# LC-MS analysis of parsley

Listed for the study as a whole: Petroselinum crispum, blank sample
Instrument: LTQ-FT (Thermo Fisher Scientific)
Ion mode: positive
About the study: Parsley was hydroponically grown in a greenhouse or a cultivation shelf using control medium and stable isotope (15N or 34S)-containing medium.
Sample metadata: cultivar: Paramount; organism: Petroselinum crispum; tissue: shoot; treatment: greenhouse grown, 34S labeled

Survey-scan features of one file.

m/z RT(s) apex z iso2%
440.2770 4717 4.8e4 - -
494.3237 4717 4.2e4 1 -
275.2006 4717 2.2e4 - -
1130.6392 4719 2.8e4 - -
836.5714 4722 1.8e4 - -
1130.9747 4725 1.9e4 - -
381.2035 4732 1.4e5 1 -
739.4176 4732 1.2e5 1 -
397.1778 4732 7.3e4 1 -
734.4619 4732 6.1e4 - -
390.2644 4732 3.0e4 - -
373.2009 4732 2.8e4 - -
717.4364 4732 2.4e4 1 -
404.2801 4732 2.4e4 - -
358.3679 4732 2.1e4 1 -
408.2388 4732 2.1e4 - -
357.2060 4734 9.8e4 1 -
520.2687 4737 2.1e4 - -
379.1893 4737 1.6e4 - -
435.2740 4747 4.1e4 1 -
232.1695 4751 6.5e4 1 -
314.3417 4751 2.7e4 - -
599.4083 4755 3.2e4 1 -
352.2473 4761 1.8e4 - -
637.3799 4771 9.8e4 1 -
331.2841 4771 7.6e4 1 -
493.3369 4771 6.3e4 1 -
374.3627 4771 4.1e4 - -
475.3263 4771 4.1e4 1 -
677.3718 4771 2.5e4 - -
693.3404 4771 2.0e4 - -
301.2161 4778 5.1e4 1 -
1132.6757 4778 4.6e4 1 -
955.5786 4783 7.4e4 1 16
1259.8568 4783 3.2e4 1 -
266.2325 4786 2.9e4 - -
332.2792 4804 3.6e4 - -
872.4624 4804 3.2e4 1 -
317.2108 4804 2.6e4 - -
1039.6691 4835 2.7e4 1 -
275.2115 4835 1.6e4 - -
1301.9227 4839 1.9e4 - -
520.2772 4855 2.1e4 1 -
482.3243 4866 7.1e4 1 -
537.3031 4866 2.8e4 - -
335.2584 4866 1.5e4 - -
700.4283 4866 1.5e4 - -
515.3213 4871 1.3e5 1 -
553.2777 4871 3.8e4 - -
1046.6605 4871 3.0e4 1 -
599.4107 4871 1.7e4 1 -
327.2316 4875 7.6e4 1 -
489.2998 4875 2.4e4 - -
432.2262 4879 4.9e4 1 -
655.3896 4881 3.4e4 1 -
672.4171 4883 7.8e4 1 -
200.2009 4885 1.1e5 1 -
459.2257 4885 2.2e4 - -
476.2527 4888 1.3e5 1 14
839.5543 4894 2.4e4 - -
371.1730 4894 2.3e4 - -
904.5277 4907 2.8e4 - -
454.2918 4913 2.4e4 - -
1039.6729 4923 1.9e5 1 -
1301.9007 4923 7.2e4 1 -
350.2688 4928 2.1e4 - -
651.1556 4931 7.3e4 - -
832.6233 4931 2.8e4 - -
772.5834 4936 2.8e4 - -
744.5654 4936 1.6e4 - -
687.4915 4936 1.6e4 - -
237.1853 4936 1.6e4 - -
353.2684 4939 1.1e5 1 -
532.3487 4939 1.1e5 1 -
515.3211 4939 9.5e4 1 -
283.2056 4939 5.5e4 1 -
759.5735 4939 5.5e4 1 -
315.2316 4939 5.1e4 - -
1136.3214 4939 4.6e4 - -
181.0859 4939 2.4e4 - -
782.4260 4939 2.1e4 - -
770.5708 4939 1.9e4 1 -
850.5992 4939 1.7e4 - -
204.1018 4943 1.5e5 1 -
193.0858 4943 1.5e5 1 -
517.1856 4943 1.2e5 1 -
343.2662 4943 4.9e4 1 -
345.2821 4943 4.4e4 - -
252.1230 4943 2.7e4 - -
537.3058 4943 2.3e4 - -
301.2159 4943 1.9e4 - -
728.2675 4943 1.8e4 - -
1134.6497 4943 1.8e4 3 -
786.4257 4946 1.3e5 1 14
678.4708 4946 6.6e4 1 -
1094.8531 4946 3.4e4 - -
1134.6703 4946 2.2e4 - -
198.1852 4946 1.9e4 - -
565.1555 4946 1.5e4 - -
327.2712 4950 6.7e4 1 -
